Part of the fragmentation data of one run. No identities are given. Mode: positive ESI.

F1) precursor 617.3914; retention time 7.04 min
319.233 100
617.389 78
320.237 18
540.020 12
614.379 10
614.882 8
133.090 8
558.032 5
478.003 5
247.213 4
89.063 4
615.383 4
177.117 3
476.006 3

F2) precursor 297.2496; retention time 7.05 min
169.126 100
95.089 44
81.073 26
109.105 24
155.147 21
93.073 15
135.120 15
107.089 13
183.142 11
121.103 9
67.058 8
170.130 8
279.241 8
91.057 6

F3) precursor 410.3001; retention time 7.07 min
148.064 100
130.054 100
102.058 35
84.047 34
95.089 17
109.103 9
263.243 8
149.068 8
105.074 7
353.207 6
135.121 6
371.220 6
131.058 6
133.105 5

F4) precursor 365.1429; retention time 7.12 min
365.143 100
363.255 13
353.207 11
243.104 10
241.220 7
207.060 6
362.746 6
105.037 6
159.120 6

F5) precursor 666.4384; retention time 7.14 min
666.434 100
663.481 33
664.484 13
133.089 11
663.429 11
184.077 10
89.063 7
177.116 7
663.925 6
166.095 4
144.081 4
333.196 3
221.143 2
377.224 2

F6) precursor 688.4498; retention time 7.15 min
688.447 100
133.089 23
685.447 17
89.063 11
177.116 11
375.260 6
686.455 5
166.093 5
144.081 4
261.227 4
395.251 4
685.937 4
188.108 3
102.071 3

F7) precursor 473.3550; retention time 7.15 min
473.355 100
427.329 4
89.062 3
471.301 2
133.089 2
339.228 2
251.085 2
381.322 2
357.244 1
428.332 1
340.283 1
450.295 1
277.101 1
85.104 1

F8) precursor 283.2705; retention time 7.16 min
135.120 100
121.105 89
107.089 80
83.089 74
95.089 73
149.136 73
93.073 63
97.105 54
97.068 51
81.073 46
109.104 42
69.073 40
163.153 40
139.116 36

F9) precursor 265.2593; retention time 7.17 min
95.089 100
135.121 90
121.104 84
93.073 70
107.089 63
109.104 61
81.073 59
149.136 53
247.248 46
83.089 42
79.057 37
97.104 36
265.260 36
97.069 33

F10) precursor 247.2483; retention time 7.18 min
93.073 100
135.121 100
121.105 89
107.089 73
79.058 52
149.136 45
95.089 43
81.073 32
163.153 29
91.057 28
109.105 23
247.248 23
191.185 16
177.168 13

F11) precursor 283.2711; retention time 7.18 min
135.121 100
121.105 88
107.089 83
95.089 78
93.073 74
83.089 74
149.137 67
97.105 61
97.068 56
81.073 53
69.074 49
109.105 46
139.116 36
163.153 35

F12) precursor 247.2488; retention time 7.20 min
107.089 100
121.105 89
93.073 89
135.120 84
79.058 61
149.137 58
95.089 44
247.249 36
109.104 30
163.152 29
81.074 29
91.057 22
105.048 14
177.168 14

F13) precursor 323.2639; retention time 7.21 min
135.119 100
149.136 80
95.089 77
121.105 76
247.248 73
139.115 66
97.105 65
83.089 61
107.089 56
93.074 54
109.104 51
81.073 49
163.153 47
265.259 42

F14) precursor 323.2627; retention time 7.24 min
135.120 100
121.104 90
149.136 88
247.248 82
97.104 72
83.089 67
163.152 58
95.089 54
107.088 53
109.104 49
139.116 45
265.260 45
177.168 43
69.073 41

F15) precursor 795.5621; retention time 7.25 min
795.562 100
133.088 1
793.540 1
792.614 1

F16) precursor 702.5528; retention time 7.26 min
133.089 100
89.063 54
177.116 52
702.553 47
685.528 27
221.144 13
686.531 11
85.105 10
113.135 9
117.094 8
315.295 8
503.316 8
127.151 7
271.270 7

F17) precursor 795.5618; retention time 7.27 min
795.562 100
133.090 1
792.613 1
89.063 1

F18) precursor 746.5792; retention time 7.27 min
133.089 100
746.580 67
177.116 59
89.063 49
729.553 32
221.143 18
117.095 11
85.104 11
113.136 11
730.558 11
315.296 10
265.170 9
127.152 9
547.346 9

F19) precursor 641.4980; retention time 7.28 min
357.239 100
133.089 92
375.250 60
339.228 53
89.062 48
177.116 44
639.501 25
358.242 21
639.423 21
376.254 16
340.230 14
85.105 9
221.142 8
641.494 8

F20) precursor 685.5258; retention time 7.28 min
133.089 100
89.063 65
177.116 61
85.104 20
683.449 19
221.141 13
117.093 10
134.093 10
113.135 10
385.186 8
503.321 6
71.088 5
315.296 5
175.098 5

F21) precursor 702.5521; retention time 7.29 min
133.089 100
89.063 53
177.116 50
702.552 46
685.525 28
221.143 13
85.103 11
686.527 10
113.136 9
315.297 8
127.151 8
271.268 8
134.092 7
117.094 7

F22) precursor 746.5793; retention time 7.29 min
133.089 100
746.581 60
177.116 48
89.063 35
729.553 25
221.144 16
315.297 11
85.104 11
730.555 10
117.095 9
127.151 8
183.215 8
134.092 8
113.136 8

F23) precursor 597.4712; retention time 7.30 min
133.089 100
89.063 61
177.116 41
85.104 18
595.394 17
283.270 14
265.259 11
247.247 11
299.263 9
127.151 8
71.088 8
221.144 7
233.082 7
97.104 6

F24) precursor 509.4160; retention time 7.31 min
133.089 100
507.340 55
89.063 55
177.115 29
327.208 13
85.104 13
71.089 9
333.193 7
134.091 7
111.120 7
178.119 7
221.148 6
419.238 6
90.067 6

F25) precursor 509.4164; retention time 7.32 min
133.089 100
89.063 80
507.342 44
177.116 33
85.104 28
71.089 15
134.092 12
327.209 10
97.105 8
221.141 7
333.199 7
362.237 6
289.170 6
99.122 6

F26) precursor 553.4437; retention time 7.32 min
133.089 100
89.062 69
177.116 43
85.104 18
551.365 15
134.092 8
117.095 8
221.143 7
71.090 7
371.236 6
99.120 6
340.225 5
333.199 4
111.119 4

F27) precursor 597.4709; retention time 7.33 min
133.089 100
89.063 76
177.116 47
85.104 16
134.092 10
415.264 9
221.143 8
595.396 8
127.150 7
117.094 7
71.089 6
178.119 6
299.265 5
113.134 5

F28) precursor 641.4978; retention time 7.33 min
133.089 100
89.063 60
177.117 42
85.104 14
134.092 7
183.215 7
221.141 6
639.436 6
117.094 6
357.239 5
127.151 5
178.118 5
87.047 5
641.495 5

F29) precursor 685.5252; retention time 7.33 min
133.089 100
89.062 49
177.116 47
85.104 13
221.143 9
183.215 8
315.297 7
71.089 7
113.135 6
117.094 6
127.151 6
87.048 5
636.427 5
355.288 5

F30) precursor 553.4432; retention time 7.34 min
133.089 100
89.063 90
177.116 40
85.104 18
71.089 11
371.236 9
551.368 8
134.091 6
99.120 5
221.146 5
117.094 5
87.047 4
113.135 4
111.121 4

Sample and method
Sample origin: Homo sapiens
Mass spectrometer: maXis
Study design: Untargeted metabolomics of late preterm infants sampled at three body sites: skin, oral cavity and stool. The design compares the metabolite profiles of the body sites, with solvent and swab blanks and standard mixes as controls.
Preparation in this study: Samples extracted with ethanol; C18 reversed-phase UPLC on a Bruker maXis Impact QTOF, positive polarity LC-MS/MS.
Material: feces
Method: C18 RP-UPLC maXis Impact positive mode
Clinical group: healthy late preterm infant
